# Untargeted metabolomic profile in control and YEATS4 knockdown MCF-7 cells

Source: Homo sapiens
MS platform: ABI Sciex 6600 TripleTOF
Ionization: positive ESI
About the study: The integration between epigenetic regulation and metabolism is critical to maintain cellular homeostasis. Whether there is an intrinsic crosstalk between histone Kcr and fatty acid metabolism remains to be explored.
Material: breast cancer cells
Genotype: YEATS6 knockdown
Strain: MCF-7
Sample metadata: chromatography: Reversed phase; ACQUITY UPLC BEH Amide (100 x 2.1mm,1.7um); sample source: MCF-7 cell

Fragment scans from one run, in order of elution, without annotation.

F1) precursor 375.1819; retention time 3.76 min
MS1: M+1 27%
n m/z Intensity
1 59.0599 13
2 95.0590 13
3 150.0637 13
4 202.9594 13
5 209.0977 13
6 224.1159 13
7 225.1206 33
8 226.1233 13
9 226.9652 20
10 230.9524 13
11 340.1483 33
12 357.1806 26
13 358.1454 62
14 375.1869 100

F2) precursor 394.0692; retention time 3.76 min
n m/z Intensity
1 44.0496 67
2 61.9091 33
3 82.9196 33
4 113.0553 33
5 130.0211 33
6 131.8318 33
7 136.0770 33
8 141.8754 33
9 146.9894 33
10 150.0689 33
11 151.0846 100
12 170.1555 67
13 190.0068 33
14 375.1760 100

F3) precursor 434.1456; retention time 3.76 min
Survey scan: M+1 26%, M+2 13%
n m/z Intensity
1 71.0726 50
2 148.8319 50
3 179.2079 50
4 213.0033 50
5 257.0604 100
6 261.0596 100
7 270.9959 50
8 271.9522 50
9 303.0011 50
10 316.1153 100
11 318.1651 50
12 332.0787 50
13 360.1082 100
14 390.2527 100

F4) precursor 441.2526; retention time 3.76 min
n m/z Intensity
1 76.0353 6
2 102.9712 6
3 107.1411 6
4 112.0548 6
5 120.0844 100
6 120.9375 6
7 130.0467 6
8 163.0972 6
9 172.0342 6
10 186.0870 6
11 249.1325 17
12 259.1150 29
13 267.1438 23
14 378.1791 39

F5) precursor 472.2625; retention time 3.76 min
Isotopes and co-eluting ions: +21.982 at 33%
n m/z Intensity
1 88.8737 6
2 99.0182 6
3 112.0548 100
4 116.0742 23
5 120.0874 6
6 134.0354 6
7 166.9298 6
8 179.1270 6
9 229.1682 17
10 244.1116 11
11 249.1281 6
12 267.1346 6
13 280.0185 6
14 291.0847 6

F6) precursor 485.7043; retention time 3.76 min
n m/z Intensity
1 56.9101 50
2 84.1204 50
3 112.0519 100
4 116.0727 50
5 123.8558 50
6 138.0811 50
7 158.9067 50
8 183.8964 50
9 199.9931 50
10 218.7893 50
11 239.9662 50
12 240.7396 50
13 312.9574 100
14 384.9625 100

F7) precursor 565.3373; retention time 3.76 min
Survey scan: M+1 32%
n m/z Intensity
1 46.0692 18
2 95.0891 18
3 112.0548 37
4 114.1442 18
5 114.9007 18
6 133.0659 18
7 214.8018 18
8 242.2859 18
9 257.8677 18
10 341.3234 100
11 384.9625 55
12 444.9833 37
13 474.9942 91
14 565.3320 37

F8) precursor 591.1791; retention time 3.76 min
n m/z Intensity
1 44.0338 5
2 95.0261 5
3 100.0923 5
4 112.0519 100
5 113.0478 5
6 115.1555 5
7 121.1091 5
8 192.0054 5
9 192.1515 5
10 244.1028 14
11 253.9805 5
12 256.2926 5
13 369.0303 9
14 531.0884 9

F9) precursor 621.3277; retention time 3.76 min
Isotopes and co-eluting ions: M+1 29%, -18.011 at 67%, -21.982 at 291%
n m/z Intensity
1 73.9445 50
2 92.0455 50
3 112.0548 50
4 114.0722 50
5 155.0173 50
6 156.0251 50
7 168.9149 50
8 223.9750 50
9 225.2092 50
10 269.2451 100
11 283.0226 100
12 350.7819 100
13 361.3014 100
14 441.2705 100

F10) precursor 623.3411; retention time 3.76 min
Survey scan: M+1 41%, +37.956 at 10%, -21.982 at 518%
n m/z Intensity
1 60.9881 6
2 86.0428 6
3 123.0860 6
4 126.9071 6
5 172.0545 6
6 207.2201 6
7 265.0119 12
8 283.0320 12
9 357.0558 12
10 363.3076 12
11 443.2714 25
12 605.3112 12
13 621.3348 19
14 623.3332 100

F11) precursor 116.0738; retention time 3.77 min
n m/z Intensity
1 45.9987 100
2 46.9915 86
3 49.9310 86
4 50.0344 86
5 55.0073 100
6 56.9281 86
7 57.0692 86
8 57.9388 86
9 58.9552 86
10 61.0870 86
11 66.0487 86
12 70.0726 100
13 71.0702 100
14 74.9388 100

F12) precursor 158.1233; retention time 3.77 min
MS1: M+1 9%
n m/z Intensity
1 42.0342 11
2 56.0535 8
3 57.9335 8
4 58.0673 41
5 67.0565 8
6 68.0440 8
7 72.0820 19
8 84.0831 15
9 86.0976 19
10 98.1001 11
11 98.9776 31
12 102.0591 79
13 112.1143 11
14 158.1193 100

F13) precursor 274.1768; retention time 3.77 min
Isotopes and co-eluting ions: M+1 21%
n m/z Intensity
1 41.9450 25
2 44.9552 25
3 57.0257 25
4 60.0861 25
5 66.0613 25
6 71.0513 50
7 72.0856 50
8 73.9892 25
9 77.9243 25
10 85.0303 100
11 98.9748 50
12 110.9803 50
13 158.1246 50
14 256.2769 50

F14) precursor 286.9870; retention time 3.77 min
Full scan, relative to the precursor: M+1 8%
n m/z Intensity
1 75.9593 9
2 92.8833 9
3 98.9776 28
4 112.0489 9
5 112.9238 19
6 114.9896 9
7 136.0688 9
8 149.0360 19
9 154.9386 61
10 172.9460 28
11 196.9481 37
12 198.9610 47
13 214.9563 100
14 274.2864 19

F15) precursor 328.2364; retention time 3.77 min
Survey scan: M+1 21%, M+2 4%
n m/z Intensity
1 60.0566 14
2 70.0667 100
3 72.0820 46
4 86.0976 43
5 98.9916 14
6 112.0533 14
7 116.0712 36
8 154.9404 14
9 169.1414 21
10 180.9543 14
11 185.1717 21
12 198.9709 28
13 214.9605 91
14 226.9610 28

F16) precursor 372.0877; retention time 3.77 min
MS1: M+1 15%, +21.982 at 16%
n m/z Intensity
1 70.0679 75
2 101.0620 50
3 112.0548 50
4 150.0069 75
5 168.0101 75
6 169.0994 50
7 196.0104 50
8 198.9848 100
9 214.9646 75
10 222.0232 50
11 240.9970 75
12 258.1251 50
13 271.0214 50
14 289.0215 50

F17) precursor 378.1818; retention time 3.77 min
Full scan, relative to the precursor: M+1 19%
n m/z Intensity
1 40.9920 20
2 70.0691 40
3 75.1068 20
4 98.0306 20
5 103.9045 20
6 112.0533 20
7 118.0876 20
8 120.0828 100
9 130.0564 40
10 134.0419 40
11 179.1082 40
12 229.1065 40
13 266.0951 40
14 336.1710 40

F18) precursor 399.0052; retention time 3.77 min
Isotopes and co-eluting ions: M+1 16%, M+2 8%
n m/z Intensity
1 112.0519 17
2 183.1615 17
3 184.9480 26
4 198.9630 17
5 211.1491 17
6 226.9631 43
7 236.9518 17
8 238.9592 26
9 244.9731 43
10 256.9680 34
11 266.9555 55
12 308.9724 43
13 317.0005 100
14 338.9803 43

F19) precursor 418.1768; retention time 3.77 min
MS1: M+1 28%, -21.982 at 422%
n m/z Intensity
1 170.0455 15
2 174.0437 15
3 184.9538 15
4 188.0726 15
5 226.9631 23
6 244.9775 23
7 256.9703 23
8 271.1278 15
9 299.1118 38
10 316.9980 100
11 317.1206 99
12 356.1773 31
13 374.1451 15
14 418.1788 74

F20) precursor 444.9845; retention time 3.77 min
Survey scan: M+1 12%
n m/z Intensity
1 59.0588 67
2 59.9467 67
3 73.0481 33
4 102.9540 33
5 134.9824 33
6 150.0585 33
7 202.0495 67
8 264.9775 67
9 312.9449 100
10 316.9955 67
11 330.9477 67
12 384.9597 100
13 403.9807 67
14 418.1817 67

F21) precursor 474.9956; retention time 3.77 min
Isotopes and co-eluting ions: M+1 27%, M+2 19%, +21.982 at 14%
n m/z Intensity
1 66.9782 25
2 106.0847 25
3 112.0533 25
4 113.0299 25
5 140.8294 25
6 155.0139 25
7 161.0201 25
8 230.1117 25
9 243.0522 25
10 257.0672 50
11 342.9455 75
12 360.1109 50
13 384.9570 100
14 414.9805 50

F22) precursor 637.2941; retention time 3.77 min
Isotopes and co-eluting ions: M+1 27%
n m/z Intensity
1 96.0660 5
2 107.9909 5
3 156.0918 5
4 178.0378 5
5 230.1266 5
6 322.1482 9
7 384.9652 9
8 435.2451 18
9 438.2350 9
10 457.2301 26
11 475.2301 14
12 520.3390 9
13 548.3463 9
14 637.2982 100

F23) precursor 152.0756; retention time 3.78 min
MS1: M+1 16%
n m/z Intensity
1 49.0698 5
2 55.0208 5
3 68.8906 5
4 75.0483 5
5 77.9342 5
6 79.0560 5
7 92.0536 10
8 93.0188 5
9 106.0673 35
10 107.0742 100
11 110.0392 16
12 134.0728 10
13 135.0330 33
14 152.0726 21

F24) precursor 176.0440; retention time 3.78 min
n m/z Intensity
1 43.0203 6
2 44.0533 6
3 45.0344 26
4 46.9943 13
5 58.9973 100
6 72.0462 13
7 84.0444 77
8 85.0096 19
9 86.0089 75
10 86.9932 32
11 102.0448 13
12 112.0251 61
13 118.0937 13
14 130.0323 19

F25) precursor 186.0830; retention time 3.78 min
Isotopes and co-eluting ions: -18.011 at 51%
n m/z Intensity
1 43.0010 33
2 47.9588 33
3 50.9190 33
4 58.9962 33
5 67.0426 33
6 70.0514 33
7 84.0470 33
8 84.9992 100
9 86.0102 33
10 98.0584 33
11 102.9768 33
12 103.9718 67
13 113.0134 67
14 144.9247 67

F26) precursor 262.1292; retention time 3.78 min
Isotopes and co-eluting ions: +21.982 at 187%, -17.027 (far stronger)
n m/z Intensity
1 46.0683 100
2 59.0642 67
3 72.0832 67
4 75.0629 33
5 85.0394 33
6 98.9790 67
7 103.0054 67
8 118.0921 67
9 142.0344 100
10 144.0834 100
11 146.0656 67
12 170.0620 67
13 188.0784 67
14 216.1200 67

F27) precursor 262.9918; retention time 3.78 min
n m/z Intensity
1 70.0679 50
2 82.9746 50
3 84.0457 50
4 94.8796 50
5 100.9744 50
6 101.9724 50
7 102.1244 50
8 104.9975 50
9 115.0273 50
10 116.0712 100
11 118.0830 50
12 120.0843 100
13 170.0638 100
14 232.0771 100

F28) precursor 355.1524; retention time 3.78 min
n m/z Intensity
1 112.0533 100
2 210.9755 5
3 230.0519 5

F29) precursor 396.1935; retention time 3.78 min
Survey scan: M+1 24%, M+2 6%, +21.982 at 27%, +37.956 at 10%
n m/z Intensity
1 102.0590 5
2 112.0518 10
3 120.0843 100
4 249.1324 13
5 267.1369 8
6 327.2331 5
7 336.1606 5
8 383.2162 5

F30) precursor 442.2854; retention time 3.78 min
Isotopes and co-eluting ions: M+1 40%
n m/z Intensity
1 70.8902 25
2 86.0989 25
3 110.0142 25
4 112.1381 25
5 115.0861 25
6 120.0828 100
7 126.0252 25
8 144.8672 25
9 145.1346 25
10 154.0966 25
11 157.0731 25
12 286.1948 50
13 338.9828 75
14 343.2110 50
